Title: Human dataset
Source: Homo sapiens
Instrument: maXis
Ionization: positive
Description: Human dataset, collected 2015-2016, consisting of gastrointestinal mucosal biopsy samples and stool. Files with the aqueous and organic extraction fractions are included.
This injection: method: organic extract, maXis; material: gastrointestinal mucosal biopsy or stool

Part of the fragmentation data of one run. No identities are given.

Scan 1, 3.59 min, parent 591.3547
#1 102.067=59
#2 124.079=47
#3 133.086=100
#4 138.060=19
#5 144.077=33
#6 166.089=28
#7 177.110=60
#8 199.096=18
#9 338.077=19
#10 526.291=16

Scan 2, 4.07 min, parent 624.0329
#1 475.993=4
#2 477.988=5
#3 540.005=11
#4 558.017=4
#5 622.029=100

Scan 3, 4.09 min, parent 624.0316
#1 393.969=4
#2 477.988=5
#3 540.005=13
#4 558.014=6
#5 622.029=100

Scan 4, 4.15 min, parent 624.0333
#1 477.988=6
#2 540.005=16
#3 558.015=5
#4 622.029=100

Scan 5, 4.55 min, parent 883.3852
#1 133.062=12
#2 136.079=11
#3 265.253=14
#4 321.135=12
#5 347.228=11
#6 453.187=100
#7 454.196=12
#8 454.257=10
#9 504.341=14
#10 727.058=11

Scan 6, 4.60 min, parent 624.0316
#1 393.969=4
#2 477.988=6
#3 540.005=15
#4 558.016=5
#5 622.029=100

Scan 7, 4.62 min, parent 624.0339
#1 477.989=6
#2 540.005=13
#3 558.016=5
#4 622.029=100

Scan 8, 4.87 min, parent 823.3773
#1 409.173=10
#2 437.192=100
#3 438.196=33
#4 439.196=5

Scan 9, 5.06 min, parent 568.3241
#1 104.105=15
#2 168.036=10
#3 184.073=100
#4 185.073=14
#5 210.092=11
#6 222.089=17
#7 256.089=30
#8 299.109=18
#9 312.120=38
#10 423.240=13

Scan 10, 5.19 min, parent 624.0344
#1 475.992=5
#2 477.988=7
#3 540.006=15
#4 558.015=5
#5 622.029=100

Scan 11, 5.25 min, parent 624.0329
#1 455.986=4
#2 475.992=4
#3 477.988=6
#4 540.005=14
#5 622.029=100

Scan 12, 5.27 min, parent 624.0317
#1 393.969=4
#2 477.987=6
#3 540.005=15
#4 558.015=7
#5 622.029=100
#6 624.032=4

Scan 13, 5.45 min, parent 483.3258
#1 104.107=14
#2 124.999=10
#3 184.073=100
#4 185.076=9
#5 299.258=5
#6 464.314=4
#7 483.326=4

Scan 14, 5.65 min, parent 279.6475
#1 104.107=39
#2 112.991=39
#3 118.921=33
#4 125.000=29
#5 136.930=63
#6 162.947=54
#7 166.062=28
#8 180.957=25
#9 184.073=100
#10 192.957=27

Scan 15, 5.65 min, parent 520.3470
#1 104.108=36
#2 125.001=15
#3 166.063=5
#4 184.076=100
#5 185.077=11
#6 258.111=5
#7 337.275=5
#8 502.331=9
#9 520.344=26

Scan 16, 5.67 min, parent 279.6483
#1 104.106=36
#2 112.990=41
#3 118.919=28
#4 125.000=24
#5 136.932=43
#6 162.947=56
#7 180.957=30
#8 184.074=100
#9 192.960=17
#10 198.969=20

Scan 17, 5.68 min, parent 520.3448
#1 104.107=28
#2 125.000=9
#3 184.075=100
#4 185.077=6
#5 502.329=4
#6 520.341=17

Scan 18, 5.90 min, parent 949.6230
#1 104.107=12
#2 184.073=25
#3 478.326=6
#4 496.339=100
#5 497.342=27
#6 498.343=7

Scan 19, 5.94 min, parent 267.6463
#1 104.107=100
#2 112.991=54
#3 125.000=41
#4 136.932=50
#5 154.944=42
#6 162.946=74
#7 166.065=21
#8 180.955=30
#9 184.072=73
#10 192.955=21

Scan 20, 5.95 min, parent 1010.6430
#1 104.106=44
#2 459.247=39
#3 460.248=7
#4 496.340=16
#5 515.314=6
#6 515.819=5
#7 518.320=100
#8 519.325=14
#9 762.986=5

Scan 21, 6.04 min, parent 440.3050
#1 98.982=42
#2 142.024=15
#3 155.008=25
#4 173.017=23
#5 266.278=100
#6 267.281=15
#7 284.288=31
#8 285.291=9
#9 299.286=12
#10 397.262=24

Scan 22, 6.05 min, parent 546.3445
#1 104.104=15
#2 124.996=6
#3 146.979=8
#4 184.069=100
#5 185.072=6
#6 339.281=8
#7 485.251=5
#8 546.343=14

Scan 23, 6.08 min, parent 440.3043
#1 155.006=11
#2 266.278=100
#3 267.281=29
#4 284.288=31
#5 285.292=11
#6 364.252=9
#7 420.280=6
#8 438.286=10

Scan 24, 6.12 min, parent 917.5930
#1 266.282=13
#2 284.293=8
#3 339.288=90
#4 340.290=20
#5 420.284=8
#6 438.295=60
#7 439.298=15
#8 462.295=24
#9 480.306=100
#10 481.309=24

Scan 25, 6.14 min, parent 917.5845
#1 266.280=12
#2 284.289=9
#3 339.284=100
#4 340.287=19
#5 419.248=8
#6 438.291=54
#7 439.293=13
#8 462.290=22
#9 480.301=84
#10 481.303=18

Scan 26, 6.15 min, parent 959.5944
#1 104.105=7
#2 184.070=15
#3 339.284=95
#4 340.287=19
#5 419.248=8
#6 462.290=24
#7 480.301=100
#8 481.304=27
#9 522.346=69
#10 523.349=19

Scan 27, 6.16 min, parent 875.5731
#1 155.007=4
#2 266.279=30
#3 267.282=5
#4 284.289=19
#5 285.291=4
#6 364.255=6
#7 420.280=14
#8 438.290=100
#9 439.293=22

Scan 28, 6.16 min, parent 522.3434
#1 104.104=41
#2 124.996=15
#3 166.057=5
#4 184.070=100
#5 185.071=13
#6 258.102=5
#7 339.279=9
#8 504.329=10
#9 522.341=24

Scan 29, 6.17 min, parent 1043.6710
#1 104.103=11
#2 184.068=21
#3 504.329=4
#4 522.341=100
#5 523.343=27
#6 1043.672=15

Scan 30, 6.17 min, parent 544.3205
#1 104.103=27
#2 146.977=16
#3 339.278=21
#4 340.282=4
#5 485.249=100
#6 486.252=23
#7 544.320=15

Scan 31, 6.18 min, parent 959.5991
#1 104.104=11
#2 184.068=23
#3 480.328=6
#4 504.327=5
#5 522.339=100
#6 523.342=26
#7 524.343=6

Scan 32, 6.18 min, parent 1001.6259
#1 104.104=12
#2 184.067=20
#3 480.330=43
#4 481.333=10
#5 504.327=4
#6 522.339=100
#7 523.342=27
#8 524.343=4

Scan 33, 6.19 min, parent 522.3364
#1 104.103=54
#2 105.105=6
#3 124.995=33
#4 166.055=13
#5 184.068=100
#6 185.068=30
#7 258.098=12
#8 339.274=20
#9 504.323=22
#10 522.333=33

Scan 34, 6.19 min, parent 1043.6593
#1 104.103=31
#2 184.066=44
#3 504.322=14
#4 522.335=100
#5 523.336=70
#6 524.337=11
#7 1043.658=26

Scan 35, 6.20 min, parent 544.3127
#1 104.102=25
#2 146.975=18
#3 339.274=19
#4 340.276=4
#5 485.242=100
#6 486.244=21
#7 487.247=4
#8 504.321=4
#9 544.311=14

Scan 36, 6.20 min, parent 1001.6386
#1 104.102=11
#2 184.065=18
#3 480.322=52
#4 481.326=15
#5 504.321=5
#6 522.331=100
#7 523.333=22
#8 524.335=4
#9 1001.644=10

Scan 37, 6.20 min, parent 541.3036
#1 104.102=38
#2 146.975=17
#3 184.065=6
#4 339.273=23
#5 475.190=5
#6 485.241=100
#7 486.245=12
#8 504.320=9

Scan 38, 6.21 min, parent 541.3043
#1 104.102=43
#2 146.975=17
#3 339.273=17
#4 475.191=5
#5 485.242=100
#6 486.245=8
#7 504.322=8

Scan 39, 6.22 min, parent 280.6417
#1 104.102=58
#2 112.984=55
#3 118.915=46
#4 124.993=36
#5 136.924=75
#6 154.933=31
#7 162.940=79
#8 180.949=39
#9 184.064=100
#10 192.947=30

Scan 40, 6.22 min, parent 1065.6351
#1 104.102=39
#2 184.065=9
#3 485.240=39
#4 486.246=11
#5 522.332=15
#6 541.306=5
#7 544.312=100
#8 545.315=29
#9 546.318=9
#10 1065.634=14

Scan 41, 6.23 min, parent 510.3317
#1 104.102=20
#2 124.993=6
#3 184.065=100
#4 185.068=7
#5 327.274=10
#6 492.320=4
#7 510.331=17

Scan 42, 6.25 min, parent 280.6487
#1 104.103=49
#2 112.988=20
#3 118.918=33
#4 124.995=16
#5 136.927=100
#6 154.939=45
#7 162.941=23
#8 184.069=50
#9 192.956=16
#10 210.962=18

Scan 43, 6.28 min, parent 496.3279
#1 104.104=14
#2 124.996=9
#3 140.063=4
#4 184.069=100
#5 185.072=7
#6 278.272=5
#7 292.291=5
#8 313.262=10
#9 478.318=5
#10 496.325=20

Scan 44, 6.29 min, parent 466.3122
#1 98.980=13
#2 155.004=9
#3 173.013=11
#4 253.242=5
#5 296.283=20
#6 327.277=100
#7 328.280=17

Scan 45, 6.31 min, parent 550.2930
#1 104.102=11
#2 173.015=6
#3 184.066=100
#4 185.069=11
#5 265.238=7
#6 352.272=10
#7 365.288=30
#8 367.270=82
#9 368.273=20
#10 378.282=7

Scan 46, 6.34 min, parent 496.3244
#1 104.104=16
#2 124.997=10
#3 166.056=6
#4 184.068=100
#5 292.290=12
#6 310.300=9
#7 313.267=7
#8 324.279=6
#9 327.280=6
#10 496.323=14

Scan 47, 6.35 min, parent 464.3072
#1 155.008=6
#2 292.296=100
#3 293.299=19
#4 310.305=33
#5 311.309=8
#6 390.271=11
#7 446.295=8
#8 464.307=10

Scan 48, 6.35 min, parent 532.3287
#1 104.105=47
#2 146.979=32
#3 327.283=41
#4 389.298=20
#5 391.276=17
#6 471.277=72
#7 472.280=21
#8 473.256=100
#9 474.259=26
#10 532.329=22

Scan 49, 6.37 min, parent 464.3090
#1 155.008=6
#2 292.296=100
#3 293.299=20
#4 310.306=30
#5 311.309=6
#6 390.270=7
#7 446.296=6
#8 464.307=12

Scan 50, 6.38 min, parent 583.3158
#1 98.982=21
#2 109.099=8
#3 137.130=6
#4 155.008=100
#5 184.071=7
#6 249.249=5
#7 267.263=15
#8 341.299=50
#9 342.303=11
#10 429.313=6

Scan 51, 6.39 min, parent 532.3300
#1 104.105=47
#2 146.980=31
#3 184.068=13
#4 327.288=21
#5 471.276=100
#6 472.281=36
#7 473.258=54
#8 474.259=32
#9 530.350=14
#10 532.330=18

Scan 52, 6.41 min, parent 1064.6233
#1 292.295=20
#2 293.298=6
#3 310.306=15
#4 446.297=11
#5 447.300=5
#6 464.306=100
#7 465.310=29
#8 466.316=6

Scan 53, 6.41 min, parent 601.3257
#1 155.008=18
#2 335.069=4
#3 341.300=100
#4 342.303=22

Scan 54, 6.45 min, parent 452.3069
#1 155.008=8
#2 280.295=100
#3 281.298=21
#4 298.305=25
#5 299.309=5
#6 378.270=7
#7 434.296=7
#8 452.308=8

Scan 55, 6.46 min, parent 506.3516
#1 104.105=66
#2 124.998=33
#3 166.060=22
#4 181.022=31
#5 184.070=100
#6 240.096=27
#7 241.097=5
#8 365.297=8
#9 367.278=9
#10 506.352=78

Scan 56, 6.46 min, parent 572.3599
#1 104.104=39
#2 124.997=11
#3 146.978=21
#4 184.071=71
#5 365.299=11
#6 511.271=100
#7 512.274=47
#8 513.283=12
#9 570.349=13
#10 572.358=12

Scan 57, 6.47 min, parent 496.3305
#1 67.984=7
#2 104.104=39
#3 105.112=15
#4 166.058=10
#5 184.070=100
#6 258.100=14
#7 327.284=14
#8 419.249=10
#9 478.314=9
#10 496.331=24

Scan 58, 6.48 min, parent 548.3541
#1 104.103=18
#2 124.995=6
#3 184.068=100
#4 185.071=5
#5 548.353=16

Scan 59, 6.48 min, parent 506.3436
#1 104.103=88
#2 124.995=51
#3 166.056=23
#4 181.019=38
#5 184.067=100
#6 240.092=32
#7 365.292=11
#8 367.271=60
#9 368.275=21
#10 506.342=86

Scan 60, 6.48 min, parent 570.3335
#1 104.103=30
#2 146.976=24
#3 164.990=4
#4 184.068=18
#5 227.193=5
#6 365.295=14
#7 511.261=100
#8 512.267=28
#9 570.331=19

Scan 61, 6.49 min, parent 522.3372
#1 104.103=16
#2 105.107=5
#3 124.995=9
#4 155.006=5
#5 184.067=100
#6 339.279=6
#7 341.293=25
#8 354.289=5
#9 504.326=7
#10 522.338=9

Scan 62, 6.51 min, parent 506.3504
#1 104.105=36
#2 124.998=16
#3 166.059=8
#4 181.023=6
#5 184.070=49
#6 240.094=8
#7 265.247=7
#8 367.278=100
#9 368.280=21
#10 506.351=24

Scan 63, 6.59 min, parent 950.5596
#1 106.048=8
#2 155.008=12
#3 260.048=6
#4 341.300=100
#5 342.304=24
#6 354.296=10
#7 421.265=27
#8 508.296=14
#9 526.307=24
#10 527.311=5

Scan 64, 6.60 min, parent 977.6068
#1 184.071=41
#2 280.296=26
#3 298.306=14
#4 341.300=20
#5 434.299=16
#6 452.307=100
#7 453.310=39
#8 526.304=11
#9 550.341=20
#10 551.344=9

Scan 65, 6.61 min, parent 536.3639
#1 104.105=20
#2 124.999=8
#3 184.071=100
#4 185.074=6
#5 518.353=5
#6 536.364=18

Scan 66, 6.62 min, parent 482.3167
#1 104.108=6
#2 169.022=12
#3 285.278=10
#4 308.290=5
#5 310.303=11
#6 313.270=8
#7 339.283=8
#8 341.300=100
#9 342.302=16
#10 480.335=7

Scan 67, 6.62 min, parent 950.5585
#1 106.048=10
#2 155.007=15
#3 184.070=27
#4 341.299=100
#5 342.303=27
#6 354.297=11
#7 421.264=38
#8 508.296=15
#9 524.363=10
#10 526.306=27

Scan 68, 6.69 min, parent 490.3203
#1 142.022=9
#2 155.007=11
#3 161.128=6
#4 318.309=100
#5 319.313=25
#6 336.319=50
#7 337.322=16
#8 416.283=16
#9 472.310=10
#10 490.319=24

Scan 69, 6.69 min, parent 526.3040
#1 98.982=7
#2 155.007=15
#3 173.017=10
#4 184.070=45
#5 185.072=5
#6 341.298=100
#7 342.301=23
#8 354.292=13
#9 421.264=4

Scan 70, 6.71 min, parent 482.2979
#1 310.292=14
#2 341.286=100
#3 342.288=17

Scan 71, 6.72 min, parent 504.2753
#1 120.959=8
#2 194.991=17
#3 308.926=8
#4 341.284=41
#5 342.287=11
#6 443.225=14
#7 461.236=100
#8 462.239=22
#9 477.198=17
#10 504.276=14

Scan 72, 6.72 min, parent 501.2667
#1 136.923=15
#2 194.990=16
#3 290.914=21
#4 308.924=16
#5 341.284=57
#6 459.192=14
#7 461.235=100
#8 462.237=13
#9 477.199=33
#10 495.208=13

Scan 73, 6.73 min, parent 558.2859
#1 105.061=10
#2 119.080=9
#3 135.110=8
#4 157.036=10
#5 175.138=9
#6 184.061=9
#7 358.282=9
#8 417.275=100
#9 418.275=43
#10 499.245=17

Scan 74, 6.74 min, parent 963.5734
#1 216.048=5
#2 310.288=6
#3 341.281=97
#4 342.284=19
#5 421.241=8
#6 464.280=23
#7 465.283=6
#8 482.291=100
#9 483.293=22

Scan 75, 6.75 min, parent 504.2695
#1 136.921=8
#2 194.988=15
#3 341.280=48
#4 342.282=10
#5 381.269=7
#6 443.220=16
#7 461.230=100
#8 462.233=23
#9 477.195=11
#10 504.268=9

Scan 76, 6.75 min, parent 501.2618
#1 136.921=12
#2 194.989=13
#3 290.913=13
#4 308.921=15
#5 341.280=50
#6 443.221=18
#7 459.186=15
#8 461.230=100
#9 462.230=12
#10 477.194=26

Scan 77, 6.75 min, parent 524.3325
#1 104.099=14
#2 124.990=5
#3 184.060=100
#4 185.063=4
#5 341.280=19
#6 342.285=5
#7 506.324=4
#8 524.334=12

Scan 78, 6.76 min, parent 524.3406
#1 104.101=16
#2 124.992=5
#3 184.063=100
#4 185.066=5
#5 341.284=10
#6 524.340=18

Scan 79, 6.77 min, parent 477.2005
#1 149.014=10
#2 155.003=10
#3 301.127=10
#4 306.296=14
#5 308.275=17
#6 310.295=15
#7 339.264=17
#8 339.311=10
#9 341.284=100
#10 342.288=13

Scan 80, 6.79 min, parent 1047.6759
#1 104.101=10
#2 184.063=21
#3 506.331=5
#4 524.343=100
#5 525.345=27
#6 526.347=4
#7 1047.676=14

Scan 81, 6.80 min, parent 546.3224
#1 104.101=28
#2 146.973=20
#3 341.285=18
#4 487.252=100
#5 488.255=22
#6 489.257=5
#7 546.321=17

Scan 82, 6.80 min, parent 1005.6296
#1 104.101=11
#2 184.062=24
#3 506.331=5
#4 524.341=100
#5 525.345=37
#6 526.348=5

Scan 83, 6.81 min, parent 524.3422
#1 104.101=45
#2 124.992=21
#3 166.052=7
#4 184.064=100
#5 185.064=17
#6 258.093=8
#7 341.283=14
#8 506.327=13
#9 524.339=33

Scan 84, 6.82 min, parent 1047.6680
#1 104.100=14
#2 184.062=29
#3 506.326=7
#4 524.339=100
#5 525.340=37
#6 526.341=6
#7 1047.666=16

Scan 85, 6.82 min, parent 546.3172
#1 104.100=33
#2 146.971=26
#3 341.282=22
#4 342.286=6
#5 487.247=100
#6 488.249=24
#7 546.316=14

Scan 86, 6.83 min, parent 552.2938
#1 98.978=9
#2 155.000=20
#3 173.009=13
#4 184.061=15
#5 293.263=11
#6 367.296=100
#7 368.299=27
#8 369.303=5
#9 380.290=14
#10 447.257=4

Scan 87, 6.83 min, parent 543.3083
#1 104.100=39
#2 146.972=18
#3 184.061=5
#4 341.282=23
#5 487.247=100
#6 488.250=12
#7 506.326=9

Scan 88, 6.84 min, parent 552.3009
#1 98.978=9
#2 106.043=4
#3 155.001=23
#4 173.011=17
#5 184.062=11
#6 293.268=11
#7 367.301=100
#8 368.303=23
#9 380.295=15
#10 447.259=5

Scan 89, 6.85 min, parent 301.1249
#1 104.100=100
#2 112.984=34
#3 118.912=38
#4 124.994=35
#5 136.924=49
#6 154.933=38
#7 162.936=33
#8 184.062=93
#9 192.948=41
#10 198.956=30

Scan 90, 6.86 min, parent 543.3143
#1 104.102=27
#2 121.056=9
#3 146.973=16
#4 162.937=10
#5 184.063=12
#6 291.218=16
#7 341.287=23
#8 487.253=100
#9 488.262=11
#10 506.335=12

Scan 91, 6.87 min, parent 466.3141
#1 155.007=11
#2 169.020=31
#3 294.306=86
#4 295.308=21
#5 312.315=22
#6 339.277=29
#7 448.303=14
#8 463.288=100
#9 464.292=63
#10 466.310=11

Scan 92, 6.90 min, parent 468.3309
#1 98.981=100
#2 142.022=49
#3 155.006=61
#4 169.020=63
#5 173.015=76
#6 294.306=88
#7 295.308=37
#8 327.315=59
#9 339.278=76
#10 425.287=69

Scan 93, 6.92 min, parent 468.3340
#1 98.981=100
#2 142.022=24
#3 155.005=60
#4 169.021=16
#5 173.016=42
#6 294.307=45
#7 327.317=37
#8 339.281=28
#9 425.292=44
#10 466.316=17

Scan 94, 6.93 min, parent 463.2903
#1 142.055=2
#2 155.005=2
#3 156.070=2
#4 294.308=14
#5 312.317=4
#6 313.317=1
#7 337.154=2
#8 392.282=2
#9 448.308=1
#10 463.291=100

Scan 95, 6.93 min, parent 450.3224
#1 109.097=5
#2 112.997=65
#3 121.097=6
#4 135.112=8
#5 149.129=5
#6 169.021=100
#7 170.025=6
#8 187.032=11
#9 339.281=92
#10 340.282=22

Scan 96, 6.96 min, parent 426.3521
#1 124.995=10
#2 139.108=11
#3 144.099=12
#4 169.023=12
#5 172.941=11
#6 184.072=16
#7 265.247=13
#8 343.193=10
#9 367.286=10
#10 426.352=100

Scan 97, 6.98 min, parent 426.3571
#1 119.086=7
#2 144.102=14
#3 153.122=9
#4 184.076=7
#5 240.094=7
#6 297.206=9
#7 313.276=11
#8 339.218=9
#9 367.280=9
#10 426.357=100

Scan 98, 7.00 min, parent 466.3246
#1 155.008=8
#2 294.312=100
#3 295.315=23
#4 312.322=24
#5 313.324=6
#6 392.287=7
#7 448.312=7
#8 466.323=10

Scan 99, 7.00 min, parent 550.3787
#1 104.106=19
#2 124.999=7
#3 184.071=100
#4 185.074=8
#5 367.315=8
#6 532.368=6
#7 550.379=25

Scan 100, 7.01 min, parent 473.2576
#1 134.977=33
#2 156.074=39
#3 176.987=29
#4 184.069=27
#5 209.014=46
#6 209.904=26
#7 339.289=65
#8 363.292=26
#9 379.281=33
#10 473.256=100
